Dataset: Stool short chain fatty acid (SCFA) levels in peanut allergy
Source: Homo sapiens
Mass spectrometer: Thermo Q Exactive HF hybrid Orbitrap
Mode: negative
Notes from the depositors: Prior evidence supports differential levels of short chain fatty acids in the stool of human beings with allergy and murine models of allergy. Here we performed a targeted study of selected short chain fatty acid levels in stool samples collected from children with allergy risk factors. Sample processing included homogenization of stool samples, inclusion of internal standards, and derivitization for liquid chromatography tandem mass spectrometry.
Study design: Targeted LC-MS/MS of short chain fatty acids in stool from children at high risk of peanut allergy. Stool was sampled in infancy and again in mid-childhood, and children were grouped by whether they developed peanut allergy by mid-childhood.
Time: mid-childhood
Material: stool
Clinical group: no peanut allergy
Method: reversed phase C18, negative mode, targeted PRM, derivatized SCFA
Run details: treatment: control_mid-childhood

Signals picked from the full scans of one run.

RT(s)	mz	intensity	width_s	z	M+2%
528	358.0930	8.8e3	2	-	-
528	324.8592	6.5e3	16	-	-
528	325.9016	6.3e3	14	-	-
528	419.2421	7.7e3	3	-	-
528	442.2104	6.4e3	2	-	-
528	379.0406	6.3e3	2	-	-
528	351.1931	2.8e4	3	1	-
528	363.7744	1.3e4	3	-	-
528	249.0158	7.1e3	4	-	-
528	409.0147	6.5e3	5	-	-
528	291.2004	5.6e3	5	-	-
528	267.8733	1.1e4	3	-	-
528	319.0688	7.6e3	2	-	-
528	243.9470	7.1e3	8	-	-
528	230.9089	7.0e3	2	-	-
528	411.0105	6.5e3	7	-	-
528	227.9668	6.2e3	4	-	-
528	189.8886	5.9e3	5	-	-
529	365.7718	9.0e3	2	-	-
529	292.0111	7.1e3	7	-	-
529	361.7768	9.3e3	3	-	-
529	333.9386	6.8e3	8	-	-
529	217.1636	9.8e3	2	-	-
529	209.9188	5.6e3	2	-	-
529	188.9327	7.4e3	7	-	-
529	317.8308	6.6e3	6	-	-
529	375.0291	5.9e3	5	-	-
530	343.0227	7.7e3	35	-	-
530	200.9193	6.0e3	4	-	-
530	385.0110	5.7e3	2	-	-
530	301.9186	1.6e4	68	-	-
530	216.0130	7.1e3	2	-	-
530	162.9981	6.2e3	2	-	-
530	327.9923	6.8e3	4	-	-
530	226.9005	6.8e3	10	-	-
530	472.1593	2.3e4	3	-	-
530	369.9473	8.2e3	2	-	-
530	260.9806	6.6e3	4	-	-
530	183.0063	6.6e3	2	-	-
530	429.8602	5.9e3	4	-	-
530	184.8952	5.7e3	3	-	-
530	232.0095	5.6e3	3	-	-
531	227.1288	9.3e3	3	-	-
531	153.0161	6.2e3	2	-	-
531	161.8933	6.0e3	3	-	-
531	235.8607	2.0e4	5	-	-
531	310.9966	8.4e3	24	-	-
531	174.9982	7.9e3	4	-	-
531	272.9808	7.4e3	2	-	-
531	234.9837	6.0e3	6	-	-
531	259.9341	5.7e3	4	-	-
531	207.8771	5.6e3	4	-	-
531	495.0294	5.7e3	5	-	-
532	403.0219	7.0e3	1	-	-
532	269.0257	6.9e3	11	-	-
532	230.9090	6.6e3	6	-	-
532	195.0046	6.4e3	13	-	-
532	217.0293	6.4e3	7	-	-
532	411.0105	6.1e3	2	-	-
532	305.9183	5.7e3	2	-	-
532	307.8910	7.9e3	31	-	-
532	347.0139	6.6e3	3	-	-
532	189.8886	6.5e3	4	-	-
532	307.1053	6.3e3	2	-	-
533	418.9969	6.6e3	4	-	-
533	312.0665	2.2e4	3	-	-
533	235.9904	2.0e4	14	-	-
533	171.0657	6.3e3	4	-	-
534	253.1085	7.3e3	11	-	-
534	358.1182	7.0e3	2	-	-
534	155.9307	6.6e3	1	-	-
534	390.1292	6.3e3	2	-	-
534	187.8732	6.2e3	4	-	-
534	222.9111	5.6e3	4	-	-
534	217.1636	2.5e4	3	-	-
534	170.9868	1.7e4	15	-	-
534	331.1668	9.7e3	2	-	-
534	181.0096	7.1e3	7	-	-
534	275.9064	6.4e3	3	-	-
534	272.9970	7.9e3	7	-	-
534	219.8453	7.1e3	17	-	-
534	213.1040	6.5e3	6	-	-
534	185.0062	5.8e3	6	-	-
534	215.0135	8.0e3	15	-	-
535	262.8515	9.3e3	59	-	-
535	333.0547	8.4e3	19	-	-
535	325.9016	7.6e3	2	-	-
535	377.0448	6.8e3	17	-	-
535	307.8753	5.8e3	7	-	-
535	186.9290	5.6e3	5	-	-
535	186.8876	6.3e3	5	-	-
535	277.0117	1.2e4	27	-	-
535	329.0434	7.8e3	22	-	-
535	437.0989	1.6e4	3	-	-
535	424.8189	5.9e3	3	-	-
535	407.0355	5.6e3	2	-	-
536	312.9733	1.3e4	11	-	-
536	153.8678	1.1e4	60	-	-
536	176.9515	8.7e3	35	-	-
536	464.1180	7.6e3	2	-	-
536	227.9668	6.5e3	2	-	-
536	349.0299	6.2e3	5	-	-
536	248.0045	1.1e4	25	-	-
536	322.8872	7.8e3	12	-	-
536	418.9968	7.7e3	2	-	-
536	441.0209	6.4e3	4	-	-
536	451.0233	6.2e3	9	-	-
536	185.0273	5.6e3	4	-	-
536	209.9187	5.6e3	5	-	-
537	403.8790	7.0e3	2	-	-
537	207.8776	6.5e3	5	-	-
537	174.9974	8.6e3	9	-	-
537	217.0293	7.4e3	2	-	-
537	161.8933	7.2e3	5	-	-
537	318.8753	5.9e3	5	-	-
537	297.0170	8.0e3	15	-	-
537	286.9126	7.3e3	3	-	-
537	380.9998	6.7e3	5	-	-
537	261.0168	1.9e4	22	-	-
537	214.0484	7.0e3	4	-	-
537	305.9182	6.6e3	2	-	-
537	327.9924	6.1e3	3	-	-
538	267.1125	1.8e4	3	-	-
538	379.0041	8.4e3	27	-	-
538	342.8253	6.0e3	3	-	-
538	367.0404	7.5e3	4	-	-
538	317.8308	7.3e3	4	-	-
538	237.1108	1.6e4	4	-	-
538	300.9923	1.5e4	4	-	-
538	411.0378	1.2e4	4	-	-
538	369.0196	9.0e3	9	-	-
538	254.8922	8.2e3	1	-	-
538	236.7590	7.9e3	3	-	-
538	221.9027	7.3e3	16	-	-
538	228.9636	7.1e3	10	-	-
538	402.0901	6.9e3	1	-	-
538	220.9842	6.5e3	13	-	-
538	226.9179	7.2e3	5	-	-
538	259.0208	5.9e3	6	-	-
538	314.8743	5.8e3	2	-	-
539	384.0510	1.3e4	3	-	-
539	159.1019	7.9e3	12	-	-
539	477.0385	7.1e3	17	-	-
539	154.9954	6.8e3	3	-	-
539	259.8562	6.7e3	28	-	-
539	344.1448	1.7e4	3	-	-
539	293.8852	1.5e4	62	-	-
539	252.9943	7.7e3	3	-	-
539	240.9905	1.4e4	57	-	-
539	212.9106	9.4e3	37	-	-
539	230.9089	7.4e3	7	-	-
539	275.9064	6.3e3	2	-	-
539	234.9836	6.5e3	2	-	-
539	424.8190	5.9e3	2	-	-
540	235.9907	2.0e4	6	-	-
540	200.9192	6.1e3	2	-	-
540	307.8753	5.9e3	2	-	-
540	292.0111	7.2e3	11	-	-
540	294.9989	6.5e3	7	-	-
540	166.9072	6.1e3	11	-	-
540	218.8537	5.9e3	2	-	-
540	201.1129	5.6e3	3	-	-
540	362.9415	8.0e3	6	-	-
540	249.9640	7.5e3	34	-	-
540	233.9469	7.3e3	6	-	-
540	235.0035	6.5e3	11	-	-
540	181.0094	6.3e3	4	-	-
540	418.9970	5.9e3	2	-	-
540	207.0248	5.6e3	4	-	-
540	347.0137	8.5e3	17	-	-
540	305.9181	7.0e3	3	-	-
540	185.0063	6.3e3	3	-	-
540	158.8923	6.3e3	2	-	-
541	170.9868	1.6e4	8	-	-
541	374.0144	7.0e3	5	-	-
541	186.8876	6.4e3	3	-	-
541	317.8307	6.2e3	2	-	-
541	213.1040	5.9e3	2	-	-
541	268.0765	1.5e4	4	-	-
541	257.1860	1.1e4	2	-	-
541	184.8952	5.8e3	3	-	-
541	327.9923	7.3e3	6	-	-
542	208.9840	1.8e4	30	-	-
542	190.9933	2.6e4	53	-	-
542	186.9983	9.1e3	18	-	-
542	227.0112	8.1e3	9	-	-
542	201.0541	7.0e3	4	-	-
542	155.9307	6.8e3	2	-	-
542	229.9010	6.8e3	7	-	-
542	249.0157	6.2e3	3	-	-
542	429.8603	6.1e3	6	-	-
542	403.8791	6.0e3	3	-	-
543	235.8619	1.9e4	6	-	-
543	481.0135	9.8e3	27	-	-
543	337.1874	9.6e3	4	-	-
543	174.9970	9.0e3	16	-	-
543	382.9990	6.8e3	6	-	-
543	324.8592	6.7e3	4	-	-
543	207.8776	6.2e3	3	-	-
543	233.9468	6.2e3	2	-	-
543	347.2444	2.8e4	3	-	-
543	182.9768	5.6e3	5	-	-
543	189.8886	7.1e3	5	-	-
543	218.8536	6.1e3	4	-	-
543	307.8753	5.8e3	3	-	-
544	245.0216	9.5e3	21	-	-
544	324.0174	8.9e3	9	-	-
544	242.0139	7.5e3	2	-	-
544	219.8624	7.4e3	7	-	-
544	374.9905	7.3e3	3	-	-
544	212.9979	6.5e3	11	-	-
544	443.0168	6.4e3	4	-	-
544	217.0292	6.3e3	7	-	-
544	405.0010	5.9e3	4	-	-
544	228.9636	8.3e3	2	-	-
544	208.0725	8.0e3	4	-	-
544	395.0151	6.8e3	2	-	-
544	171.0656	6.4e3	7	-	-
544	425.0263	6.1e3	5	-	-
544	325.9015	7.1e3	1	-	-
544	181.0093	6.8e3	10	-	-
544	261.8926	6.5e3	3	-	-
544	187.8731	6.4e3	5	-	-
544	442.1488	8.8e3	2	-	-
544	187.9414	7.9e3	54	-	-
544	201.9321	7.3e3	4	-	-
544	226.9179	5.9e3	6	-	-
544	188.9326	5.6e3	2	-	-
545	401.1220	1.8e4	3	-	-
545	286.9764	7.3e3	9	-	-
545	161.8933	5.8e3	3	-	-
545	184.8953	5.5e3	3	-	-
545	322.8871	8.4e3	5	-	-
545	164.9962	6.8e3	12	-	-
545	376.9862	5.9e3	3	-	-
546	222.9109	6.5e3	3	-	-
546	355.8624	6.2e3	3	-	-
546	314.8744	6.9e3	7	-	-
546	259.0208	5.8e3	2	-	-
546	403.8788	6.2e3	3	-	-
546	351.0289	1.5e4	28	-	-
546	308.1567	1.2e4	4	-	-
546	349.0294	7.3e3	4	-	-
546	271.0414	7.1e3	8	-	-
546	283.1347	6.5e3	1	-	-
546	365.0045	5.5e3	3	-	-
547	253.1084	2.5e4	9	-	-
547	281.1375	2.1e4	3	-	-
547	294.0104	1.3e4	27	-	-
547	423.0084	9.9e3	40	-	-
547	433.8720	6.7e3	14	-	-
547	173.0813	5.6e3	2	-	-
547	166.9072	6.2e3	4	-	-
547	343.0026	5.9e3	2	-	-
547	200.9192	5.7e3	1	-	-
548	307.8909	8.5e3	5	-	-
548	305.9181	6.4e3	2	-	-
548	235.9902	2.0e4	15	-	-
548	308.9166	8.7e3	59	-	-
548	317.0432	8.6e3	38	-	-
548	222.0519	7.4e3	2	-	-
548	207.0248	7.3e3	4	-	-
548	269.0257	6.9e3	7	-	-
548	275.9064	6.5e3	2	-	-
548	262.0472	1.3e4	3	-	-
548	174.9257	9.1e3	5	-	-
548	380.9997	8.8e3	13	-	-
548	324.1760	1.8e4	3	-	-
548	379.1881	8.9e3	3	-	-
548	443.0963	7.1e3	2	-	-
548	299.0325	5.9e3	3	-	-
549	330.8996	8.5e3	14	-	-
549	245.0048	8.4e3	23	-	-
549	339.0284	8.1e3	11	-	-
549	286.9126	8.1e3	10	-	-
549	317.8307	6.2e3	5	-	-
549	381.2036	1.8e4	4	-	-
549	251.0513	1.1e4	28	-	-
549	233.9469	5.8e3	2	-	-
549	415.1378	1.3e4	2	-	-
549	243.9470	7.5e3	13	-	-
549	217.0092	6.0e3	2	-	-
550	324.0174	5.7e3	2	-	-
550	273.0845	8.3e3	2	-	-
550	418.9969	7.9e3	8	-	-
550	396.9946	7.4e3	3	-	-
550	374.9904	5.9e3	2	-	-
550	253.0307	5.8e3	9	-	-
550	334.9927	1.2e4	2	-	-
550	288.9962	8.7e3	3	-	-
550	291.2004	7.7e3	13	-	-
550	324.8591	5.9e3	4	-	-
550	274.0782	2.3e4	3	-	-
550	237.1011	1.6e4	2	-	-
550	408.2245	1.1e4	2	-	-
550	332.9950	8.3e3	2	-	-
550	441.0209	7.7e3	4	-	-
550	376.9859	7.6e3	4	-	-
550	249.9639	6.6e3	5	-	-
550	187.8731	6.5e3	2	-	-
551	282.1098	1.5e4	3	-	-
551	152.0345	1.1e4	3	-	-
551	281.0258	7.8e3	2	-	-
551	343.0227	7.4e3	15	-	-
551	219.8624	6.7e3	3	-	-
551	322.9978	9.5e3	13	-	-
551	356.0238	9.0e3	30	-	-
551	375.0289	6.6e3	5	-	-
551	228.9636	6.5e3	2	-	-
551	150.9461	6.0e3	3	-	-
551	344.9794	2.3e4	12	-	-
551	256.9856	1.0e4	23	-	-
552	320.8913	1.1e4	61	-	-
552	361.0135	1.1e4	60	-	-
552	234.9837	8.2e3	2	-	-
552	370.9954	7.2e3	8	-	-
552	226.9007	7.1e3	3	-	-
552	307.0510	2.7e4	3	-	-
552	395.0352	1.2e4	40	-	-
552	310.9966	9.6e3	17	-	-
552	425.0261	9.4e3	5	-	-
552	318.9824	9.3e3	13	-	-
553	392.1834	1.9e4	2	-	-
553	273.9187	1.4e4	68	-	-
553	236.7590	1.3e4	3	-	-
553	154.9954	1.2e4	4	-	-
553	321.1572	1.2e4	5	-	-
553	449.0070	2.4e4	4	-	-
553	202.9934	2.1e4	10	-	-
553	292.0110	1.3e4	5	-	-
553	174.9982	1.2e4	6	-	-
553	297.1135	2.3e4	2	-	-
553	237.0155	1.6e4	3	-	-
553	297.0370	1.4e4	8	-	-
553	215.0135	9.5e3	2	-	-
554	269.0421	2.6e4	6	-	-
554	224.9955	2.5e4	5	-	-
554	235.0201	2.4e4	9	-	-
554	292.1634	2.4e4	3	-	-
554	288.9917	2.2e4	3	-	-
554	233.0044	2.2e4	6	-	-
554	364.0974	1.9e4	3	-	-
554	248.9987	1.8e4	4	-	-
554	289.0081	1.7e4	4	-	-
554	396.8915	1.5e4	4	-	-
554	469.1885	2.8e4	3	-	-
554	358.1477	2.6e4	4	-	-
554	151.0392	2.6e4	15	-	-
554	457.0649	2.3e4	4	-	-
554	199.0009	2.1e4	4	-	-
554	333.1770	2.0e4	2	-	-
554	263.0122	1.7e4	9	-	-
554	321.1770	1.5e4	3	-	-
554	411.0103	1.5e4	6	-	-
554	455.1729	1.5e4	3	-	-
554	353.0883	1.4e4	2	-	-
555	216.9928	2.2e4	23	-	-
555	284.1316	2.2e4	3	-	-
555	413.0260	2.0e4	15	-	-
555	203.0133	2.0e4	7	-	-
555	267.0069	2.0e4	4	-	-
555	315.0076	1.5e4	20	-	-
555	150.9461	1.5e4	3	-	-
555	327.9743	1.4e4	4	-	-
555	437.0073	1.1e4	4	-	-
555	254.9897	2.4e4	5	-	-
555	354.0788	2.4e4	4	-	-
555	389.0774	2.3e4	4	-	-
555	384.9945	2.2e4	6	-	-
555	223.9018	2.0e4	4	-	-
555	332.9973	2.0e4	8	-	-
555	339.0533	1.7e4	3	-	-
555	170.9864	1.5e4	2	-	-
555	403.0218	1.5e4	6	-	-
555	228.9028	1.4e4	3	-	-
555	174.9144	1.2e4	10	-	-
555	423.1669	2.6e4	2	-	-
555	289.1539	2.4e4	4	-	-
555	362.0907	2.2e4	4	-	-
555	251.0147	1.8e4	8	-	-
555	367.0403	1.6e4	6	-	-
556	293.0895	2.4e4	2	-	-
556	345.0522	2.4e4	4	-	-
556	306.1439	2.3e4	5	-	-
556	289.0321	2.1e4	45	-	-
556	237.0155	1.4e4	13	-	-
556	196.9466	1.2e4	15	-	-
556	368.8901	1.8e4	3	-	-
556	241.1358	1.7e4	4	-	-
556	445.0321	1.6e4	17	-	-
556	281.0058	1.7e4	13	-	-
556	299.9194	1.5e4	14	-	-
556	219.9498	1.1e4	2	-	-
556	176.8167	2.5e4	4	-	-
556	235.8617	2.2e4	12	-	-
556	261.0165	2.0e4	3	-	-
556	269.0020	1.9e4	2	-	-
556	288.9960	1.8e4	6	-	-
556	241.8921	1.6e4	13	-	-
556	190.8879	1.6e4	65	-	-
